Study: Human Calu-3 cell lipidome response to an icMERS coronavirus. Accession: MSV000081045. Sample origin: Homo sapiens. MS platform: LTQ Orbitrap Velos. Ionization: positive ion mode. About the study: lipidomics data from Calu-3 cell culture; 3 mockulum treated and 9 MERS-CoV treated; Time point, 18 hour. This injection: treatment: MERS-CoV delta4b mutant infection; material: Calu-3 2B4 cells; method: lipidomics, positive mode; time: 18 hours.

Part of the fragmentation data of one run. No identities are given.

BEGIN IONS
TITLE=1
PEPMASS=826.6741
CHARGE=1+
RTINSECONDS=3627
120.966 95
125.000 31
145.998 26
164.009 123
184.073 999
185.077 199
186.078 69
222.014 33
335.331 63
487.222 97
685.553 223
703.564 32
783.530 209
END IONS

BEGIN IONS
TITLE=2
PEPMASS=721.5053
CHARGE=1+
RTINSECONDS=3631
184.016 999
185.117 79
186.037 23
351.292 21
371.209 22
465.435 26
511.669 21
565.721 49
580.690 59
597.731 43
606.785 33
661.474 80
663.686 48
702.876 50
703.762 209
704.901 52
END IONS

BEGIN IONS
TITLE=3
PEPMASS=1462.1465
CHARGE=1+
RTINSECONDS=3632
294.293 50
307.294 64
365.172 67
392.328 198
393.312 215
394.477 55
463.437 84
590.094 81
590.742 280
591.749 142
713.614 54
730.659 657
731.679 999
732.769 702
855.734 52
981.022 120
981.945 198
982.937 188
1104.105 60
1109.821 83
1270.002 52
1421.502 108
END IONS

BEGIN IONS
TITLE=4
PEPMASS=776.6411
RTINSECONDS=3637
184.074 999
185.077 223
186.078 81
652.602 60
END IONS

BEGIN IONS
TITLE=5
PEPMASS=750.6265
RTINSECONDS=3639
183.981 999
184.965 266
185.967 88
626.599 152
707.652 34
END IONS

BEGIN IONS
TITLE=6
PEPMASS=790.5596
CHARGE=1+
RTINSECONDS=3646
184.008 963
185.012 208
186.009 57
605.652 999
649.616 52
667.713 23
731.638 59
732.700 22
747.603 282
771.765 45
772.819 38
END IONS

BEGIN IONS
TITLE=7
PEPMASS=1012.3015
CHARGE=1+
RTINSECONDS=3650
267.142 26
281.052 60
341.073 35
355.154 108
371.220 53
429.104 248
445.201 53
503.127 122
544.697 50
796.818 58
850.827 34
899.846 41
900.629 166
952.082 24
953.806 47
955.633 141
956.646 999
962.440 30
963.392 115
977.351 27
993.996 59
994.954 52
END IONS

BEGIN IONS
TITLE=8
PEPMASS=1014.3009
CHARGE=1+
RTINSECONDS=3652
98.994 255
176.807 221
216.055 322
252.996 290
256.162 241
278.886 319
361.668 248
388.031 527
390.033 999
417.662 247
450.804 315
516.159 268
541.188 289
672.537 286
913.985 335
END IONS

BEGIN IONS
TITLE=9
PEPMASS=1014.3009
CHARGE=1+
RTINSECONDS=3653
281.089 352
283.107 246
355.160 367
390.112 336
424.145 363
429.153 668
431.235 505
503.221 579
504.322 412
505.268 283
593.764 537
851.939 280
952.015 309
954.928 602
958.273 874
964.593 311
965.455 595
970.049 265
978.966 450
996.143 999
997.087 506
998.255 266
END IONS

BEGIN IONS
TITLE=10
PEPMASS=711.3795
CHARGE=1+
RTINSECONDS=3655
319.293 263
337.325 999
339.974 270
441.299 37
442.274 41
564.673 32
565.612 639
586.641 28
587.593 290
590.621 129
591.622 284
612.607 136
613.582 148
655.703 21
692.853 81
693.790 224
694.414 348
END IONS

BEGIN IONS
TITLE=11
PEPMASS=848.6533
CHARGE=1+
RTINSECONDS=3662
125.000 26
184.074 733
848.659 999
END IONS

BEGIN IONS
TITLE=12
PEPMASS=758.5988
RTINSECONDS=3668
184.009 159
364.314 277
365.294 395
366.307 225
367.338 48
368.327 47
369.365 24
390.335 96
391.303 134
392.329 173
393.357 226
394.354 248
395.370 121
418.344 59
419.365 92
420.368 86
421.408 30
589.681 32
617.649 999
698.779 23
739.893 42
740.685 257
END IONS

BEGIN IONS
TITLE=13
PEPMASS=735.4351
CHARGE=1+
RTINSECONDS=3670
184.044 85
322.041 317
361.419 360
379.396 999
589.774 23
593.789 45
594.740 27
611.656 62
637.672 40
716.770 31
717.904 100
718.512 207
END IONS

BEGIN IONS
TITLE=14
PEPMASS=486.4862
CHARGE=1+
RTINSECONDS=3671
125.154 48
125.990 37
184.078 42
218.273 41
313.256 45
315.156 61
338.403 37
339.330 42
355.195 44
412.380 64
426.369 78
427.184 57
430.462 989
431.416 137
444.424 53
450.371 37
451.551 80
468.512 693
469.496 847
470.381 40
477.405 47
486.484 999
END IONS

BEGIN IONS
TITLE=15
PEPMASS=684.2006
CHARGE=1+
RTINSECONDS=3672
147.066 87
149.045 272
167.056 30
207.032 86
221.085 458
223.064 64
225.043 268
239.095 134
266.999 94
281.051 186
285.010 167
295.103 32
299.062 122
324.987 28
341.018 999
355.070 663
359.029 714
400.985 160
415.037 32
418.995 48
429.089 409
475.004 75
END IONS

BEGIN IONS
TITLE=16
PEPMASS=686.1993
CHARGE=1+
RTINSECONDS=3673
147.066 157
149.045 559
221.084 660
222.085 170
223.080 210
225.043 402
239.095 220
281.051 223
285.010 228
341.018 957
342.018 569
343.016 999
355.070 601
356.070 372
357.068 661
359.029 670
360.029 415
361.026 721
402.982 206
429.088 254
430.089 221
431.086 509
END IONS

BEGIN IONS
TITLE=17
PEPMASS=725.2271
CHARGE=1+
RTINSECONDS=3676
361.170 245
362.340 266
364.277 999
365.300 241
387.338 100
425.686 73
437.407 119
459.351 115
537.469 75
600.685 296
601.623 131
605.579 107
627.695 331
666.595 600
667.548 120
668.443 188
669.624 290
681.532 643
682.554 432
706.576 274
707.634 741
708.565 173
END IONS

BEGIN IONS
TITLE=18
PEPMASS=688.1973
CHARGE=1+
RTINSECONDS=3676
149.045 423
221.085 428
222.085 220
223.081 361
225.043 288
341.018 362
342.018 400
343.016 999
344.016 439
345.013 408
355.070 236
356.071 254
357.068 691
358.068 315
359.035 272
359.059 267
360.029 287
361.026 757
362.026 330
363.024 281
431.087 340
433.085 280
END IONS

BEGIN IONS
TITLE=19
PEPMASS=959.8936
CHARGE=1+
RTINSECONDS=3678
491.546 999
660.661 25
774.745 29
775.748 21
796.691 105
797.761 85
798.884 54
840.635 23
841.948 30
871.958 20
874.787 59
875.841 48
887.658 20
899.911 82
900.806 52
925.004 29
941.983 110
942.974 53
943.841 36
END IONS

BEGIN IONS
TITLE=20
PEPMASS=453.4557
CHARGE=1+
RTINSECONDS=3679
360.418 44
362.406 27
377.410 25
378.400 137
379.382 24
380.398 31
398.427 999
399.357 140
END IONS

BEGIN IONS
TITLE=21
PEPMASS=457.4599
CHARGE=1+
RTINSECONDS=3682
94.956 366
100.125 409
135.080 522
145.868 326
149.060 441
149.133 371
158.088 318
187.107 348
189.998 354
195.101 597
215.048 429
216.940 332
253.140 605
325.164 796
383.205 999
408.127 369
439.395 666
END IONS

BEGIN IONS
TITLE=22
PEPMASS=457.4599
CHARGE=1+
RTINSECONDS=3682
195.163 35
203.221 44
247.249 35
253.224 52
289.322 70
303.230 34
309.311 39
313.167 35
325.222 138
331.348 43
361.381 50
369.306 37
383.276 64
397.237 155
398.330 54
399.309 50
401.398 42
421.436 59
422.430 35
439.398 551
440.494 235
457.458 999
END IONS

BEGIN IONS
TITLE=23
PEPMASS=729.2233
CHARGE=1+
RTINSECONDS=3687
265.234 49
339.326 62
390.342 501
391.348 365
392.452 193
393.377 155
483.288 51
535.370 51
566.653 72
599.624 52
601.866 50
605.658 64
655.682 73
669.641 347
670.713 380
671.789 127
673.724 49
685.720 191
686.661 153
710.961 396
711.714 999
712.733 154
END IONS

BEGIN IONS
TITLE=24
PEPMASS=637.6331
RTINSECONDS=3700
259.301 28
282.185 25
454.334 49
481.669 24
521.756 22
525.375 26
565.538 20
577.567 46
578.496 76
579.678 999
580.435 56
581.364 498
582.386 124
602.022 24
602.745 33
605.706 27
607.736 37
619.732 575
620.726 132
629.124 39
END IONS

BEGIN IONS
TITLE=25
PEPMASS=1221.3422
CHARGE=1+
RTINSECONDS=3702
267.014 175
281.096 86
325.117 56
341.108 86
354.119 52
355.106 55
356.128 101
371.376 73
373.199 82
429.223 231
430.203 191
431.176 112
503.226 327
504.783 74
1135.963 55
1162.275 62
1171.383 52
1185.315 229
1186.325 61
1187.396 999
1204.243 50
1213.645 53
END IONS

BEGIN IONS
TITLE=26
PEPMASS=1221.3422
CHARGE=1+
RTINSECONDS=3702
281.055 137
341.150 101
355.156 298
356.073 112
371.152 99
372.296 84
429.145 482
430.181 138
445.285 37
492.764 35
503.241 222
504.220 180
595.762 31
623.681 34
775.764 39
882.653 30
1081.259 41
1109.243 32
1184.805 132
1186.150 999
1186.799 84
1211.648 33
END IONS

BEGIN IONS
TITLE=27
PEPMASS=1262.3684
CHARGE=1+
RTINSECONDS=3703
311.113 263
624.341 228
670.690 375
671.629 280
679.433 452
778.867 408
813.613 195
814.897 216
838.820 330
840.818 999
876.669 198
1011.207 322
1012.047 162
1023.182 263
1100.095 466
1173.147 630
1174.094 992
1180.782 155
1202.124 394
1219.191 362
1221.097 524
1226.961 305
END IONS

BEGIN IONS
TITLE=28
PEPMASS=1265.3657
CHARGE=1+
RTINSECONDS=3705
492.563 335
652.408 242
654.549 346
659.836 198
670.765 181
672.489 215
753.665 407
818.578 338
819.713 289
821.221 206
840.704 314
981.904 221
983.110 284
1042.212 305
1167.040 171
1176.466 233
1193.960 193
1205.998 551
1229.210 477
1247.121 566
1249.350 999
1250.293 526
END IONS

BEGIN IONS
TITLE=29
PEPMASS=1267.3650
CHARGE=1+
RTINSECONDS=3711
449.967 322
537.615 260
677.773 283
744.268 253
761.708 314
819.785 496
841.716 282
842.660 677
843.530 251
893.774 250
1070.943 252
1119.447 404
1120.271 477
1131.131 300
1179.132 283
1182.773 252
1207.320 261
1207.968 381
1224.325 322
1249.456 854
1251.349 999
1252.378 565
END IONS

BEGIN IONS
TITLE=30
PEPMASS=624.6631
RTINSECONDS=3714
221.047 133
295.098 153
296.332 61
369.179 146
443.140 43
517.133 20
588.768 62
606.782 999
607.733 224
END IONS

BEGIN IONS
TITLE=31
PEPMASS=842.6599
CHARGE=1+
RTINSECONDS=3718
183.987 999
578.524 21
657.715 70
782.661 75
783.675 124
799.678 35
824.794 41
END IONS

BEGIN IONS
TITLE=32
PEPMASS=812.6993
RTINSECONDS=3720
120.966 50
146.982 233
184.073 676
207.998 627
605.551 177
606.620 28
607.625 34
627.532 83
628.600 528
629.604 585
632.634 54
725.507 29
752.593 869
753.597 999
END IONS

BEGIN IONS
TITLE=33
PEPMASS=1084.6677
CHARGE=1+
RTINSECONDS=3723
117.943 35
184.073 66
192.248 40
266.863 40
311.291 42
381.060 37
540.129 38
600.482 45
623.583 39
675.204 50
731.267 140
739.666 41
787.330 502
821.634 57
843.395 999
899.457 483
955.520 126
968.796 38
980.549 44
END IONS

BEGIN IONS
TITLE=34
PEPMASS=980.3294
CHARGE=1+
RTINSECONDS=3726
281.039 199
341.135 192
355.134 651
429.184 999
503.101 242
576.965 184
782.588 180
796.646 792
798.821 337
818.840 178
837.694 579
856.610 164
889.106 299
895.670 553
896.680 245
920.069 338
920.808 445
921.989 264
942.738 190
962.045 852
962.957 726
970.629 172
END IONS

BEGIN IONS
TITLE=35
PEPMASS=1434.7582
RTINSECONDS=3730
802.338 872
837.764 492
888.374 341
980.882 801
1010.532 560
1055.224 296
1106.077 260
1164.965 258
1180.720 710
1246.480 582
1266.215 974
1280.170 482
1294.104 257
1299.296 646
1323.045 571
1349.651 409
1352.473 567
1360.131 439
1374.435 999
1380.556 944
1416.356 244
1417.217 619
END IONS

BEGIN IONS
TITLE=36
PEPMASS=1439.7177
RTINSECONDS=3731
371.843 325
777.031 216
797.686 246
809.201 215
815.787 345
816.809 999
821.756 168
822.782 308
856.917 288
866.949 239
990.149 262
991.537 185
1028.054 375
1073.960 316
1200.370 171
1215.970 214
1270.498 171
1337.071 220
1353.894 340
1373.136 259
1404.282 285
1431.058 269
END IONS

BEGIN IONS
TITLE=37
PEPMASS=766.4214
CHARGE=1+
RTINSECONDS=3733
95.086 25
120.966 77
121.101 25
125.000 24
146.982 163
164.008 108
184.073 999
279.268 41
294.318 31
321.314 22
322.347 29
323.350 29
331.130 21
561.521 23
583.513 22
603.579 25
625.568 25
641.604 83
642.608 25
668.475 130
707.500 137
723.530 104
END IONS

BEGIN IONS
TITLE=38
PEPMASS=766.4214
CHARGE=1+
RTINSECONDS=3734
183.971 204
323.350 27
406.412 45
423.483 29
465.391 27
521.614 34
583.666 43
619.745 30
625.716 142
641.702 295
642.758 105
643.733 30
667.606 112
668.617 267
706.559 49
707.599 999
708.968 78
709.758 37
723.615 706
747.848 54
748.726 121
749.662 114
END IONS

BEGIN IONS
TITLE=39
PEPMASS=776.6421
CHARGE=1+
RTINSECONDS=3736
183.963 999
184.966 240
185.985 60
392.366 22
635.725 28
652.698 174
733.698 31
758.711 28
END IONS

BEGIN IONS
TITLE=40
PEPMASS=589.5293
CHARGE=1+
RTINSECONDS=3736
95.085 713
97.101 743
109.101 999
123.117 770
135.117 418
278.248 416
289.250 742
296.332 574
306.278 612
336.286 856
337.293 693
END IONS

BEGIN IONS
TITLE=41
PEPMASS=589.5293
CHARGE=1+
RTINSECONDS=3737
289.271 109
290.196 76
296.339 69
305.267 41
307.322 125
324.378 54
336.303 82
337.258 73
501.569 38
515.499 47
519.617 41
529.427 118
531.521 116
533.683 46
543.480 72
547.589 42
553.562 94
571.556 999
572.522 186
END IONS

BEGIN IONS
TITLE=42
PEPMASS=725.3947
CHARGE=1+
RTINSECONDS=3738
333.350 270
339.988 300
351.337 999
706.433 23
708.207 395
END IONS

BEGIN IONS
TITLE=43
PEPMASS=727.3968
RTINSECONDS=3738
180.180 23
195.244 38
263.992 43
333.394 326
334.364 160
340.083 266
341.112 73
342.133 136
351.427 999
354.295 21
370.433 24
395.254 29
426.287 35
459.667 26
629.807 45
669.806 34
670.763 30
681.590 49
684.746 34
709.305 313
710.438 764
713.344 25
END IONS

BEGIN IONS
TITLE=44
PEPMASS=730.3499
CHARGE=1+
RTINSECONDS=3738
184.107 71
311.383 35
339.396 277
364.342 272
365.331 96
367.353 55
368.435 80
392.351 999
393.354 812
419.471 40
475.522 45
573.777 62
615.598 48
633.710 45
643.774 42
657.777 75
671.641 136
675.329 165
687.605 49
712.951 164
713.830 511
714.780 41
END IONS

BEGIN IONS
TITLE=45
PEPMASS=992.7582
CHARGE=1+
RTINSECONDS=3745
341.374 37
389.219 33
650.749 39
668.691 999
731.565 93
774.636 112
808.718 38
810.549 67
822.822 54
830.609 180
838.668 117
849.735 42
879.353 39
907.626 108
932.588 173
933.669 50
934.734 81
948.824 38
949.977 49
956.977 55
974.808 237
975.719 129
END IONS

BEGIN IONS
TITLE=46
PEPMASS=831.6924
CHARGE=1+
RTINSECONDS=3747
184.010 999
668.772 24
669.747 129
690.711 39
708.740 28
771.720 45
787.804 28
788.686 297
813.766 446
END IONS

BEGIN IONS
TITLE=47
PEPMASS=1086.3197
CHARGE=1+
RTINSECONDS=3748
267.029 124
281.154 185
282.125 120
341.038 161
355.099 794
356.134 483
371.162 162
429.119 547
430.169 392
445.285 143
446.197 143
503.164 397
504.223 342
966.039 270
1026.995 118
1027.908 328
1037.156 125
1038.185 999
1052.178 302
1054.271 684
1069.089 272
1070.068 647
END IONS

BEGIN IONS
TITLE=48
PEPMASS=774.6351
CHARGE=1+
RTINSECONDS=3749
184.025 999
633.686 173
731.614 22
END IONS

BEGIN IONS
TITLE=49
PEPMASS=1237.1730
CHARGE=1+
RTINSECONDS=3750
879.064 27
1011.956 20
1013.028 37
1026.093 27
1026.995 107
1100.078 62
1101.014 480
1101.738 22
1114.395 75
1115.184 366
1130.125 65
1131.073 576
1189.005 999
1189.983 27
1202.222 40
1203.159 330
1204.523 38
1205.223 195
1220.368 81
1221.161 180
END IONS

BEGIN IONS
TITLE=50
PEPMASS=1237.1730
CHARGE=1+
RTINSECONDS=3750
938.003 23
1012.084 74
1026.116 96
1099.086 45
1100.166 400
1113.243 54
1114.157 372
1129.346 110
1130.149 592
1188.090 999
1188.787 30
1200.903 32
1202.142 375
1203.415 41
1204.166 178
1219.224 74
1220.140 224
END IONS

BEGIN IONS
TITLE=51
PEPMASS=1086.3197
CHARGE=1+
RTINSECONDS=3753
281.032 271
299.042 122
341.046 260
354.984 999
429.193 581
503.295 324
669.669 128
747.596 121
965.063 176
982.211 318
1011.906 143
1026.236 334
1027.021 348
1028.105 230
1036.460 119
1037.311 494
1042.107 123
1051.382 301
1053.228 544
1068.018 518
1069.084 834
1070.078 366
END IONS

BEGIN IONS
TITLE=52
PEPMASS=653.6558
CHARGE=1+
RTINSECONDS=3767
178.007 77
253.036 78
268.264 153
269.267 158
280.054 81
309.327 127
310.306 151
310.332 275
311.314 456
312.317 153
327.337 154
328.339 440
329.343 211
367.432 81
369.392 109
495.300 84
534.193 87
541.379 226
554.089 83
595.602 166
597.443 999
635.659 249
END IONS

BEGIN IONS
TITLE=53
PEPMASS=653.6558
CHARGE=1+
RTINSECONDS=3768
356.373 24
593.717 31
594.726 197
595.668 999
597.490 263
617.686 61
634.777 180
635.684 622
636.529 61
END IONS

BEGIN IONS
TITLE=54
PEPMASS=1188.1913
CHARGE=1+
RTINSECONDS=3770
581.599 114
622.690 999
665.712 113
803.718 141
878.019 138
892.362 112
923.441 523
938.000 160
966.205 129
1026.094 207
1026.833 200
1071.735 167
1100.163 830
1114.057 144
1127.773 320
1128.676 264
1129.642 396
1142.220 158
1152.335 143
1153.011 153
1170.133 503
1171.443 302
END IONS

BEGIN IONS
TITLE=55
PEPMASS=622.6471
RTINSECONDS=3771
603.766 54
604.765 999
605.718 108
END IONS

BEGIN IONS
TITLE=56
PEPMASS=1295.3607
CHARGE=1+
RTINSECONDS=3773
266.977 47
281.014 51
325.159 96
326.181 64
326.972 43
341.060 224
345.027 56
355.079 292
357.098 96
429.177 298
430.048 270
431.151 110
503.257 74
504.129 48
505.572 72
1077.978 49
1235.989 70
1244.961 52
1259.349 122
1260.321 245
1261.223 999
1278.375 110
END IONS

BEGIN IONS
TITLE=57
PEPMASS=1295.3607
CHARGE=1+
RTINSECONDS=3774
267.109 45
281.133 107
282.948 29
325.039 40
341.086 51
342.017 50
355.078 328
356.139 194
371.193 45
429.077 392
430.208 100
445.185 100
446.145 51
503.186 109
504.391 45
577.939 54
984.128 32
1243.183 35
1244.353 101
1259.215 155
1260.325 999
1277.039 44
END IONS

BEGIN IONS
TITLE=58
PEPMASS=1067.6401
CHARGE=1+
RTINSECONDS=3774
787.332 163
788.334 121
843.395 782
844.398 642
899.457 927
900.460 859
955.520 871
956.522 999
1011.583 163
1012.586 209
END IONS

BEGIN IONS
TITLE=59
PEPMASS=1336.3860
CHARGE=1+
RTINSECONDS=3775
712.506 538
752.012 358
771.582 608
842.715 414
1003.459 645
1011.089 384
1076.055 597
1077.385 660
1084.901 309
1118.943 373
1149.038 727
1161.094 281
1170.608 316
1224.667 287
1252.446 517
1254.121 414
1267.365 338
1274.686 964
1276.747 433
1308.281 632
1320.081 999
1321.083 674
END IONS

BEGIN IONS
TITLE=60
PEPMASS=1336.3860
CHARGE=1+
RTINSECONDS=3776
371.340 297
503.510 404
543.357 229
674.067 393
842.844 286
992.857 319
1002.880 248
1061.964 298
1064.997 298
1090.033 432
1113.278 329
1142.851 436
1160.152 212
1166.104 483
1248.160 999
1250.556 443
1272.726 224
1274.657 519
1275.736 680
1290.277 336
1304.263 382
1319.244 678
END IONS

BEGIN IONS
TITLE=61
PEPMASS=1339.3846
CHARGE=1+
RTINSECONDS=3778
301.056 141
470.468 327
733.462 186
856.805 78
970.851 485
979.641 313
1037.305 820
1044.469 321
1183.390 147
1192.262 704
1209.209 238
1277.338 999
1302.836 491
1305.116 130
1321.252 457
1323.278 569
1324.384 446
END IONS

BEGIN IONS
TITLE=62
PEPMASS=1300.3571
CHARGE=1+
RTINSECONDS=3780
166.939 750
217.963 732
226.787 845
261.922 845
277.023 898
301.376 994
626.233 790
671.614 782
682.508 841
1092.289 999
1205.365 871
END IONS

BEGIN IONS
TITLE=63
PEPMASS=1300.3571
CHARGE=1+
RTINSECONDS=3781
1265.234 999
END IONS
